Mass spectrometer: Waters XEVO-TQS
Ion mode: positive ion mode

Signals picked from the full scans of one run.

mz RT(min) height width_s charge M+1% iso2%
151.932 8.56 1.6e7 34 - - -
162.819 8.56 1.5e7 83 - - -
167.045 8.56 1.5e7 31 - - -
91.159 8.56 1.5e7 8 - - -
56.960 8.56 1.4e7 16 - - -
123.307 8.56 1.3e7 9 - - -
175.306 8.56 1.3e7 28 - - -
167.173 8.57 1.7e7 29 - - -
167.301 8.57 1.4e7 30 - - -
137.075 8.57 1.4e7 90 - - -
182.094 8.57 1.4e7 7 - - -
275.135 8.57 1.4e7 37 - - -
161.090 8.57 1.4e7 12 - - -
166.853 8.57 1.4e7 21 - - -
121.322 8.57 1.3e7 20 - - -
108.770 8.57 1.3e7 23 - - -
138.997 8.59 1.6e7 102 - - -
153.341 8.59 1.6e7 39 - - -
295.177 8.59 1.5e7 62 - - -
96.730 8.59 1.4e7 33 - - -
295.241 8.59 1.4e7 63 - - -
67.078 8.61 1.3e7 25 - - -
67.207 8.61 1.2e7 9 - - -
93.016 8.61 1.2e7 10 - - -
135.346 8.61 1.2e7 6 - - -
108.834 8.62 1.6e7 130 - - -
105.248 8.62 1.2e7 12 - - -
138.933 8.64 1.7e7 126 - - -
139.189 8.64 1.7e7 69 - - -
152.893 8.64 1.6e7 84 - - -
82.641 8.64 1.5e7 30 - - -
153.405 8.64 1.4e7 14 - - -
85.010 8.64 1.3e7 12 - - -
166.725 8.64 1.3e7 16 - - -
161.026 8.64 1.3e7 5 - - -
83.345 8.64 1.2e7 33 - - -
151.676 8.64 1.2e7 12 - - -
294.408 8.66 1.9e7 64 - - -
293.960 8.66 1.9e7 88 - - -
135.282 8.66 1.8e7 93 - - -
139.061 8.66 1.7e7 79 - - -
134.770 8.66 1.6e7 122 - - -
137.204 8.66 1.5e7 44 - - -
125.036 8.66 1.5e7 39 - - -
166.981 8.66 1.5e7 26 - - -
125.164 8.66 1.5e7 104 - - -
295.113 8.66 1.4e7 27 - - -
137.268 8.66 1.4e7 17 - - -
134.642 8.66 1.3e7 17 - - -
132.593 8.66 1.3e7 16 - - -
149.435 8.66 1.2e7 6 - - -
275.263 8.66 1.2e7 5 - - -
294.472 8.67 1.9e7 68 - - -
278.208 8.67 1.9e7 144 - - -
277.824 8.67 1.8e7 111 - - -
135.218 8.67 1.7e7 157 - - -
249.202 8.67 1.7e7 89 - - -
125.100 8.67 1.6e7 83 - - -
139.125 8.67 1.6e7 74 - - -
278.016 8.67 1.6e7 110 - - -
179.084 8.67 1.6e7 138 - - -
106.785 8.67 1.6e7 85 - - -
278.465 8.67 1.5e7 60 - - -
152.765 8.67 1.5e7 65 - - -
167.237 8.67 1.4e7 53 - - -
104.991 8.67 1.3e7 21 - - -
105.055 8.67 1.3e7 9 - - -
119.016 8.67 1.3e7 19 - - -
122.731 8.67 1.2e7 13 - - -
104.863 8.67 1.2e7 11 - - -
108.706 8.67 1.2e7 10 - - -
135.090 8.69 1.7e7 192 - - -
163.203 8.69 1.7e7 56 - - -
163.267 8.69 1.6e7 60 - - -
138.676 8.69 1.6e7 38 - - -
249.074 8.69 1.5e7 54 - - -
166.789 8.69 1.4e7 23 - - -
177.291 8.69 1.4e7 10 - - -
117.543 8.69 1.3e7 10 - - -
71.369 8.69 1.3e7 15 - - -
294.857 8.69 1.3e7 11 - - -
182.030 8.69 1.2e7 7 - - -
177.227 8.69 1.2e7 19 - - -
134.962 8.71 1.8e7 229 - - -
109.282 8.71 1.6e7 145 - - -
179.212 8.71 1.6e7 107 - - -
105.184 8.71 1.6e7 11 - - -
163.075 8.71 1.5e7 126 - - -
136.755 8.71 1.4e7 71 - - -
175.178 8.71 1.4e7 36 - - -
295.049 8.71 1.4e7 48 - - -
146.553 8.71 1.4e7 8 - - -
164.932 8.71 1.4e7 10 - - -
104.927 8.71 1.3e7 5 - - -
275.391 8.71 1.2e7 11 - - -
294.921 8.71 1.2e7 18 - - -
294.792 8.71 1.2e7 13 - - -
278.337 8.72 1.7e7 110 - - -
259.063 8.72 1.4e7 8 - - -
275.199 8.72 1.3e7 8 - - -
294.729 8.72 1.3e7 14 - - -
248.818 8.72 1.2e7 17 - - -
258.935 8.72 1.2e7 6 - - -
107.233 8.74 1.6e7 147 - - -
152.829 8.74 1.6e7 51 - - -
248.882 8.74 1.2e7 8 - - -
152.701 8.76 1.7e7 74 - - -
106.977 8.76 1.7e7 154 - - -
153.085 8.76 1.6e7 75 - - -
139.317 8.76 1.5e7 46 - - -
90.902 8.76 1.4e7 28 - - -
150.588 8.76 1.4e7 31 - - -
57.024 8.76 1.4e7 8 - - -
91.094 8.76 1.3e7 7 - - -
90.838 8.76 1.2e7 4 - - -
277.760 8.77 1.9e7 127 - - -
293.896 8.77 1.9e7 80 - - -
96.922 8.77 1.8e7 369 - - -
80.592 8.77 1.8e7 125 - - -
163.011 8.77 1.7e7 69 - - -
179.148 8.77 1.7e7 143 - - -
93.144 8.77 1.5e7 13 - - -
176.907 8.77 1.5e7 27 - - -
136.947 8.77 1.5e7 69 - - -
91.159 8.77 1.4e7 26 - - -
104.799 8.77 1.3e7 14 - - -
108.770 8.77 1.3e7 19 - - -
160.770 8.77 1.3e7 10 - - -
239.789 8.79 1.5e7 20 - - -
277.952 8.81 1.8e7 81 - - -
81.360 8.81 1.4e7 33 - - -
176.971 8.81 1.4e7 10 - - -
85.075 8.81 1.3e7 19 - - -
705.249 8.81 1.2e7 13 - - -
239.853 8.82 1.7e7 26 - - -
631.690 8.82 1.6e7 7 - - -
204.570 8.82 1.6e7 15 - - -
162.883 8.82 1.5e7 67 - - -
178.892 8.82 1.4e7 42 - - -
91.223 8.82 1.4e7 46 - - -
57.152 8.82 1.4e7 12 - - -
144.568 8.82 1.1e7 8 - - -
107.169 8.84 1.9e7 258 - - -
179.020 8.84 1.6e7 137 - - -
277.888 8.84 1.5e7 111 - - -
241.262 8.84 1.4e7 18 - - -
130.159 8.84 1.3e7 13 - - -
124.780 8.84 1.3e7 38 - - -
275.263 8.84 1.3e7 13 - - -
240.878 8.84 1.3e7 10 - - -
66.950 8.84 1.3e7 8 - - -
282.691 8.84 1.2e7 9 - - -
241.198 8.84 1.2e7 8 - - -
240.237 8.86 1.9e7 27 - - -
164.996 8.86 1.5e7 16 - - -
249.330 8.86 1.5e7 81 - - -
107.297 8.86 1.5e7 40 - - -
66.822 8.86 1.4e7 29 - - -
160.834 8.86 1.3e7 10 - - -
146.553 8.86 1.2e7 8 - - -
163.331 8.86 1.2e7 8 - - -
215.136 8.86 1.2e7 21 - - -
177.355 8.86 1.2e7 9 - - -
240.429 8.87 1.9e7 24 - - -
107.105 8.87 1.8e7 160 - - -
175.114 8.87 1.6e7 46 - - -
95.385 8.87 1.6e7 100 - - -
106.144 8.87 1.3e7 11 - - -
240.045 8.89 1.9e7 25 - - -
239.981 8.89 1.9e7 25 - - -
96.986 8.89 1.9e7 296 - - -
239.917 8.89 1.8e7 29 - - -
240.365 8.89 1.7e7 27 - - -
241.070 8.89 1.3e7 14 - - -
162.755 8.89 1.2e7 13 - - -
122.731 8.89 1.2e7 13 - - -
240.558 8.91 1.4e7 9 - - -
175.242 8.91 1.4e7 29 - - -
160.962 8.91 1.3e7 34 - - -
71.369 8.91 1.3e7 6 - - -
241.134 8.91 1.3e7 17 - - -
534.122 8.91 1.2e7 5 - - -
534.186 8.91 1.2e7 7 - - -
82.961 8.92 1.8e7 317 - - -
278.273 8.92 1.7e7 126 - - -
107.041 8.92 1.7e7 146 - - -
278.080 8.92 1.7e7 124 - - -
294.536 8.92 1.7e7 50 - - -
106.913 8.92 1.7e7 119 - - -
109.346 8.92 1.4e7 37 - - -
100.445 8.92 1.4e7 8 - - -
161.218 8.92 1.3e7 5 - - -
534.314 8.92 1.3e7 8 - - -
92.952 8.92 1.2e7 36 - - -
161.026 8.92 1.2e7 6 - - -
108.898 8.94 1.7e7 124 - - -
178.956 8.96 1.6e7 112 - - -
249.010 8.96 1.5e7 92 - - -
175.050 8.96 1.5e7 21 - - -
534.250 8.96 1.4e7 6 - - -
